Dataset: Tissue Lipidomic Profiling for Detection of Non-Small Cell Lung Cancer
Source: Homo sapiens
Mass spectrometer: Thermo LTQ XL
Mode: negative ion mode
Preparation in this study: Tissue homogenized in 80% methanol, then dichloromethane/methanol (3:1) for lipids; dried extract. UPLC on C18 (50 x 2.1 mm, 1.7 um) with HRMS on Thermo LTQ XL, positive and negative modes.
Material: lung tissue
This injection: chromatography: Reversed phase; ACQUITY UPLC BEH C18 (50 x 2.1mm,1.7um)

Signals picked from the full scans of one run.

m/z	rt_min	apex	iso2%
149.8313	1.18	9.6e4	-
507.3149	1.18	8.3e4	-
517.3904	1.18	8.0e4	-
521.2946	1.18	7.9e4	-
419.2577	1.18	7.7e4	-
554.3469	1.20	9.9e5	6
365.2371	1.20	8.8e5	-
534.3206	1.20	8.3e5	-
618.3624	1.20	8.2e5	-
325.0780	1.20	7.3e5	-
126.9038	1.20	7.1e5	-
265.1481	1.20	6.1e5	-
377.2469	1.20	5.9e5	-
231.9314	1.20	4.3e5	-
249.0787	1.20	4.2e5	-
325.1847	1.20	4.1e5	-
435.2890	1.20	3.9e5	-
187.9412	1.20	3.6e5	-
391.2860	1.20	3.5e5	-
504.2712	1.20	2.9e5	-
265.0566	1.20	2.6e5	-
111.0075	1.20	2.1e5	-
339.2330	1.20	2.0e5	-
537.3204	1.20	1.9e5	-
546.2826	1.20	1.8e5	-
466.3299	1.20	1.7e5	-
628.3638	1.20	1.6e5	-
309.1745	1.20	1.5e5	-
416.3755	1.20	1.3e5	-
459.2945	1.20	1.3e5	-
437.3274	1.20	1.3e5	-
171.0193	1.20	1.2e5	-
622.3367	1.20	1.2e5	-
523.3095	1.20	1.2e5	-
404.2842	1.20	1.2e5	-
248.0825	1.20	1.1e5	-
147.0287	1.20	1.1e5	-
538.3170	1.20	1.1e5	-
148.0506	1.20	1.1e5	-
299.9194	1.20	1.1e5	-
729.2791	1.20	1.0e5	-
743.3636	1.20	9.6e4	-
449.3282	1.20	9.5e4	-
109.0714	1.20	8.5e4	-
686.4045	1.20	8.0e4	-
290.0691	1.20	7.6e4	-
403.2625	1.22	2.9e5	-
625.3370	1.22	1.8e5	-
562.3166	1.22	1.7e5	-
873.5758	1.22	1.6e5	-
416.2848	1.22	1.2e5	-
308.9844	1.22	9.8e4	-
180.8588	1.22	9.2e4	-
944.9290	1.22	9.1e4	-
572.3366	1.22	8.8e4	-
964.5115	1.22	8.7e4	-
530.3258	1.22	8.5e4	-
328.2317	1.24	4.7e5	-
804.4161	1.24	4.3e5	-
560.3362	1.24	4.1e5	-
694.4308	1.24	2.1e5	-
510.3108	1.24	1.0e5	-
706.4295	1.24	8.3e4	-
438.3007	1.26	1.1e6	-
466.2943	1.26	9.1e5	-
472.3649	1.26	4.5e5	-
453.3076	1.26	3.3e5	-
461.2932	1.26	3.0e5	-
853.4216	1.26	2.7e5	-
226.8010	1.26	1.5e5	-
496.3762	1.26	9.7e4	-
508.3040	1.26	9.1e4	-
739.3692	1.26	9.0e4	-
945.4997	1.26	8.4e4	-
576.3314	1.28	6.0e5	-
498.3810	1.28	1.9e5	-
309.2803	1.28	1.6e5	-
469.0217	1.28	1.4e5	-
514.3866	1.28	9.5e4	-
144.1019	1.28	9.5e4	-
465.3200	1.28	7.9e4	-
167.0355	1.28	7.9e4	-
563.3561	1.30	1.2e5	-
223.0281	1.30	9.4e4	-
842.9399	1.30	8.7e4	-
456.1057	1.32	2.5e5	-
239.0598	1.32	1.6e5	-
116.0242	1.32	1.6e5	-
650.3684	1.32	1.5e5	-
130.0399	1.32	1.3e5	-
313.0789	1.32	8.8e4	-
170.8324	1.34	2.3e5	-
168.8354	1.34	1.4e5	-
172.8295	1.34	1.3e5	-
380.0865	1.36	1.4e5	-
327.2334	1.38	8.2e5	-
585.3415	1.38	4.4e5	-
562.3525	1.38	3.4e5	-
488.3149	1.38	3.1e5	-
651.3738	1.38	1.1e5	-
508.3407	1.40	9.0e5	-
425.3277	1.40	7.6e5	-
633.3621	1.40	7.3e5	-
437.2681	1.40	4.8e5	-
354.2476	1.40	4.4e5	-
586.3504	1.40	4.1e5	-
588.3683	1.40	3.2e5	-
497.3155	1.40	2.6e5	-
817.4720	1.40	2.5e5	-
459.2945	1.40	2.3e5	-
505.2993	1.40	2.0e5	-
119.0239	1.40	2.0e5	-
558.3342	1.40	1.9e5	-
479.3229	1.40	1.6e5	-
613.3364	1.40	1.6e5	-
325.2387	1.40	1.6e5	-
642.3619	1.40	1.5e5	-
548.3353	1.40	1.3e5	-
688.3832	1.40	1.2e5	-
540.3684	1.40	1.1e5	-
652.3837	1.40	1.1e5	-
171.0664	1.40	7.8e4	-
636.3503	1.42	8.1e5	-
604.3635	1.42	7.5e5	-
600.3683	1.42	5.1e5	-
1091.7281	1.42	5.0e5	-
311.1159	1.42	4.4e5	-
154.0612	1.42	4.3e5	-
389.2469	1.42	3.9e5	-
421.1058	1.42	3.7e5	-
819.4870	1.42	3.0e5	-
323.2595	1.42	2.8e5	-
425.2847	1.42	2.7e5	-
580.3646	1.42	2.4e5	-
423.3598	1.42	2.3e5	-
792.4160	1.42	2.3e5	-
672.3890	1.42	2.2e5	-
367.2646	1.42	2.1e5	-
473.2830	1.42	2.0e5	-
384.2582	1.42	2.0e5	-
668.3941	1.42	1.9e5	-
650.4048	1.42	1.9e5	-
478.1136	1.42	1.9e5	-
698.3211	1.42	1.9e5	-
115.9195	1.42	1.7e5	-
134.0349	1.42	1.7e5	-
135.0301	1.42	1.6e5	-
358.2425	1.42	1.6e5	-
423.1029	1.42	1.6e5	-
620.3320	1.42	1.5e5	-
310.1319	1.42	1.4e5	-
648.3882	1.42	1.4e5	-
352.2860	1.42	1.3e5	-
541.3418	1.42	1.3e5	-
646.3736	1.42	1.2e5	-
131.0340	1.42	1.2e5	-
140.0244	1.42	1.2e5	-
135.0189	1.42	1.1e5	-
724.9117	1.42	9.8e4	-
676.4202	1.42	8.1e4	-
340.1300	1.44	9.6e5	-
473.3115	1.44	5.1e5	-
612.3680	1.44	4.7e5	-
594.3785	1.44	4.7e5	-
470.1270	1.44	4.4e5	-
465.3598	1.44	3.8e5	-
326.1882	1.44	3.4e5	-
207.0677	1.44	2.9e5	-
443.3173	1.44	2.8e5	-
481.1131	1.44	2.6e5	-
761.3738	1.44	2.5e5	-
798.4563	1.44	2.5e5	-
620.3941	1.44	2.4e5	-
942.6227	1.44	2.4e5	-
606.3779	1.44	2.3e5	-
251.0354	1.44	2.3e5	-
834.4787	1.44	2.2e5	-
509.3304	1.44	2.1e5	-
447.2973	1.44	2.1e5	-
489.3597	1.44	2.1e5	-
718.4312	1.44	2.0e5	-
417.3017	1.44	1.9e5	-
321.2108	1.44	1.9e5	-
260.9834	1.44	1.8e5	-
656.3932	1.44	1.8e5	-
477.2996	1.44	1.7e5	-
475.1149	1.44	1.7e5	-
265.0738	1.44	1.6e5	-
281.1051	1.44	1.6e5	-
910.4778	1.44	1.6e5	-
612.3896	1.44	1.4e5	-
329.2344	1.44	1.3e5	-
381.2319	1.44	1.3e5	-
728.4152	1.44	1.2e5	-
405.3017	1.44	1.2e5	-
187.0616	1.44	9.2e4	-
242.1761	1.45	8.6e5	-
299.2594	1.45	7.4e5	-
133.0131	1.45	6.4e5	-
828.5042	1.45	6.4e5	-
